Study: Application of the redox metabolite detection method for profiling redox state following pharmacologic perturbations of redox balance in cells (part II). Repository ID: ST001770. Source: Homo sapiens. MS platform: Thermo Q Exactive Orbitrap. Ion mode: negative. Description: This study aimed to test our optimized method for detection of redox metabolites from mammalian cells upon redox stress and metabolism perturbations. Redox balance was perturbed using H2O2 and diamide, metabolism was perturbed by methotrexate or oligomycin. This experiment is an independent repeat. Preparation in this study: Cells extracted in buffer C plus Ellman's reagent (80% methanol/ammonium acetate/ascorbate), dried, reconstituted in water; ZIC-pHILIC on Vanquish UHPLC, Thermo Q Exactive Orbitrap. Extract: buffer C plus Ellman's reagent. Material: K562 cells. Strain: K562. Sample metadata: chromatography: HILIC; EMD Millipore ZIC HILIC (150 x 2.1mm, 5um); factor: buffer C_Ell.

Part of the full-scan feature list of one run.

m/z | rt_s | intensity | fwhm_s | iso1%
135.945 | 6 | 2.8e6 | 19 | -
137.941 | 6 | 1.1e6 | 28 | -
166.054 | 23 | 1.2e6 | 21 | -
166.054 | 30 | 1.2e6 | 10 | -
135.945 | 48 | 4.3e6 | 21 | 4
116.929 | 50 | 6.9e6 | 38 | -
166.054 | 56 | 1.3e6 | 12 | -
166.054 | 60 | 1.3e6 | 6 | -
135.945 | 91 | 1.7e6 | 49 | -
166.054 | 91 | 1.3e6 | 19 | -
747.521 | 97 | 3.0e6 | 11 | 57
773.539 | 97 | 1.5e6 | 11 | 55
883.539 | 97 | 1.1e6 | 11 | 44
885.555 | 97 | 1.1e6 | 13 | 51
273.127 | 99 | 3.6e6 | 10 | 28
337.206 | 99 | 1.3e6 | 9 | 18
868.576 | 99 | 1.1e6 | 15 | 42
339.200 | 101 | 1.6e6 | 12 | 17
441.253 | 101 | 1.1e6 | 10 | 19
309.174 | 102 | 6.2e6 | 9 | 14
792.544 | 102 | 6.0e6 | 19 | 45
846.593 | 102 | 5.7e6 | 21 | 50
353.201 | 102 | 3.5e6 | 11 | 17
293.180 | 102 | 3.4e6 | 10 | 15
818.560 | 102 | 3.3e6 | 19 | 50
325.185 | 102 | 3.1e6 | 12 | 24
397.227 | 102 | 2.1e6 | 10 | 21
742.543 | 102 | 1.2e6 | 41 | 42
283.264 | 103 | 7.8e6 | 11 | 20
281.249 | 103 | 6.6e6 | 13 | 18
265.148 | 104 | 1.7e7 | 8 | 15
820.575 | 104 | 1.4e7 | 32 | 45
374.246 | 104 | 6.6e6 | 11 | 20
298.943 | 104 | 3.8e6 | 7 | 4
766.528 | 104 | 1.8e6 | 19 | 43
269.249 | 104 | 1.2e6 | 10 | 13
255.233 | 105 | 2.0e7 | 12 | 17
253.217 | 105 | 2.6e6 | 12 | 22
367.286 | 105 | 1.1e6 | 12 | -
279.233 | 105 | 1.1e6 | 12 | 24
347.035 | 106 | 3.0e6 | 9 | 18
241.217 | 106 | 2.2e6 | 11 | -
454.969 | 106 | 1.8e6 | 12 | 22
422.997 | 107 | 1.5e8 | 9 | 18
379.007 | 107 | 1.2e8 | 9 | 16
333.014 | 107 | 2.2e7 | 9 | 16
350.976 | 107 | 1.9e7 | 9 | 13
306.985 | 107 | 1.1e7 | 9 | 14
242.013 | 107 | 9.7e6 | 9 | 8
349.009 | 107 | 1.2e6 | 9 | 17
153.997 | 108 | 2.2e7 | 13 | 7
226.018 | 108 | 2.2e7 | 9 | 9
227.202 | 108 | 4.0e6 | 11 | 19
291.003 | 108 | 3.1e6 | 8 | 13
832.988 | 108 | 3.0e6 | 8 | -
847.006 | 108 | 2.8e6 | 8 | 37
275.008 | 108 | 2.6e6 | 8 | 15
152.989 | 108 | 2.3e6 | 13 | -
169.992 | 108 | 1.6e6 | 15 | -
332.006 | 108 | 1.5e6 | 11 | -
180.013 | 108 | 1.1e6 | 11 | -
408.981 | 109 | 7.4e7 | 8 | 17
364.991 | 109 | 6.1e7 | 8 | 15
318.998 | 109 | 1.7e7 | 8 | 13
212.002 | 110 | 9.4e6 | 11 | 11
227.997 | 110 | 4.4e6 | 8 | 7
199.170 | 110 | 3.5e6 | 8 | 11
205.160 | 110 | 2.2e6 | 15 | 16
547.963 | 113 | 8.0e6 | 9 | 23
556.327 | 114 | 2.1e6 | 18 | -
763.566 | 114 | 1.5e6 | 43 | -
157.124 | 116 | 4.6e6 | 11 | -
171.139 | 119 | 5.4e6 | 13 | 12
498.290 | 119 | 1.3e6 | 12 | 27
192.049 | 121 | 3.3e8 | 9 | 11
333.092 | 121 | 3.1e8 | 8 | 18
289.102 | 121 | 8.3e7 | 8 | 16
667.192 | 121 | 2.0e7 | 5 | 33
74.007 | 121 | 4.1e6 | 9 | -
117.035 | 121 | 2.3e6 | 11 | -
193.048 | 121 | 1.8e6 | 9 | -
171.060 | 121 | 1.7e6 | 9 | -
417.074 | 121 | 1.4e6 | 9 | 25
255.114 | 121 | 1.2e6 | 9 | -
433.017 | 121 | 1.1e6 | 9 | 31
355.074 | 121 | 1.1e6 | 9 | 22
143.108 | 123 | 3.2e6 | 13 | -
448.307 | 123 | 1.4e6 | 12 | 26
307.112 | 125 | 5.9e6 | 7 | 17
242.176 | 125 | 1.6e6 | 9 | 15
129.092 | 129 | 1.6e6 | 9 | -
312.055 | 130 | 1.5e6 | 8 | 12
187.007 | 131 | 3.4e6 | 9 | -
255.114 | 133 | 1.5e6 | 6 | 19
231.975 | 134 | 4.3e6 | 9 | 5
262.579 | 134 | 3.2e6 | 6 | 32
115.076 | 134 | 1.9e6 | 6 | -
526.166 | 135 | 6.3e6 | 5 | 29
289.119 | 135 | 1.6e6 | 6 | 16
129.056 | 136 | 5.6e7 | 17 | 7
125.988 | 138 | 4.8e6 | 9 | 7
155.986 | 140 | 3.2e7 | 13 | 6
199.976 | 140 | 6.8e6 | 13 | 9
161.036 | 140 | 2.1e6 | 11 | 11
168.013 | 144 | 2.3e6 | 15 | -
152.989 | 144 | 1.3e6 | 26 | -
91.022 | 155 | 1.4e6 | 69 | -
120.999 | 162 | 7.9e6 | 26 | -
192.067 | 162 | 6.2e6 | 17 | 11
371.060 | 162 | 2.0e6 | 15 | 22
222.982 | 164 | 9.1e6 | 61 | -
261.937 | 164 | 2.0e6 | 12 | 8
170.002 | 166 | 9.9e6 | 13 | 8
134.047 | 166 | 5.0e6 | 13 | 5
115.040 | 170 | 4.1e6 | 11 | 6
120.999 | 172 | 8.0e6 | 41 | -
135.945 | 172 | 1.3e6 | 60 | -
178.992 | 174 | 4.2e7 | 90 | 8
148.994 | 174 | 2.3e7 | 88 | 8
193.008 | 174 | 6.8e6 | 103 | 9
169.992 | 174 | 4.9e6 | 80 | -
147.020 | 174 | 1.4e6 | 60 | -
178.051 | 177 | 7.9e6 | 15 | 10
101.061 | 177 | 1.3e6 | 28 | 7
190.055 | 179 | 2.1e6 | 17 | 8
121.030 | 181 | 3.0e6 | 9 | 7
94.981 | 181 | 1.5e6 | 32 | -
121.041 | 181 | 1.1e6 | 11 | -
353.050 | 192 | 3.3e7 | 13 | 20
446.972 | 196 | 6.4e6 | 54 | 18
458.909 | 199 | 1.5e7 | 24 | 17
365.975 | 202 | 4.7e6 | 17 | 15
122.991 | 202 | 2.1e6 | 9 | -
166.054 | 202 | 1.3e6 | 84 | -
107.991 | 207 | 4.8e6 | 9 | -
124.994 | 211 | 5.6e6 | 9 | -
410.961 | 211 | 4.8e6 | 17 | 17
307.112 | 211 | 3.4e6 | 28 | -
228.127 | 211 | 1.7e6 | 27 | 14
319.970 | 211 | 1.4e6 | 16 | 17
107.991 | 213 | 8.3e6 | 6 | -
136.004 | 213 | 2.2e6 | 11 | -
168.067 | 215 | 3.7e6 | 13 | 10
382.948 | 217 | 3.0e6 | 22 | -
123.009 | 217 | 2.6e6 | 30 | -
854.887 | 217 | 2.5e6 | 17 | 46
94.981 | 217 | 1.6e6 | 30 | -
114.968 | 217 | 1.5e6 | 26 | -
261.959 | 217 | 1.4e6 | 20 | 17
876.869 | 217 | 1.2e6 | 19 | 45
339.961 | 217 | 1.2e6 | 20 | 13
526.863 | 219 | 1.4e6 | 20 | -
126.968 | 220 | 1.9e7 | 21 | 7
122.991 | 220 | 1.8e7 | 15 | -
289.954 | 220 | 3.7e6 | 26 | -
426.968 | 220 | 3.0e6 | 22 | 7
229.954 | 220 | 1.9e6 | 22 | -
430.928 | 221 | 2.1e6 | 21 | 20
426.938 | 222 | 4.1e8 | 22 | 17
184.961 | 222 | 1.2e8 | 28 | 7
154.963 | 222 | 4.8e7 | 26 | 6
292.965 | 222 | 1.4e7 | 22 | 13
338.958 | 222 | 9.2e6 | 21 | -
230.947 | 222 | 2.8e6 | 26 | -
82.996 | 222 | 2.5e6 | 17 | -
291.957 | 222 | 2.1e6 | 23 | -
212.965 | 222 | 1.4e6 | 26 | -
340.954 | 222 | 1.3e6 | 20 | 19
142.963 | 224 | 3.0e6 | 28 | -
136.004 | 224 | 2.9e6 | 19 | -
426.962 | 224 | 1.5e6 | 14 | -
170.958 | 224 | 1.4e6 | 26 | -
844.898 | 224 | 1.1e6 | 11 | -
124.994 | 226 | 6.7e6 | 15 | -
168.984 | 226 | 2.0e6 | 34 | -
139.989 | 226 | 1.5e6 | 6 | -
228.951 | 228 | 3.1e7 | 21 | -
82.996 | 228 | 2.4e6 | 13 | -
185.961 | 228 | 2.4e6 | 28 | -
129.019 | 228 | 1.3e6 | 13 | -
138.968 | 228 | 1.2e6 | 28 | -
122.991 | 230 | 2.2e7 | 6 | -
822.914 | 230 | 4.0e6 | 15 | 41
289.102 | 230 | 2.9e6 | 23 | 21
155.000 | 232 | 3.0e6 | 8 | -
110.991 | 234 | 2.5e7 | 25 | -
306.967 | 237 | 1.4e6 | 8 | -
812.924 | 239 | 3.0e6 | 15 | -
257.959 | 239 | 2.4e6 | 10 | -
416.948 | 239 | 1.3e6 | 18 | -
197.481 | 241 | 1.6e6 | 8 | -
395.015 | 241 | 1.2e6 | 8 | -
231.995 | 241 | 1.2e6 | 8 | -
78.906 | 241 | 1.1e6 | 13 | -
229.975 | 243 | 1.7e6 | 6 | -
87.996 | 243 | 1.7e6 | 15 | -
258.990 | 243 | 1.2e6 | 8 | -
262.977 | 243 | 1.2e6 | 11 | -
138.986 | 245 | 3.3e8 | 17 | -
258.028 | 245 | 3.4e6 | 5 | -
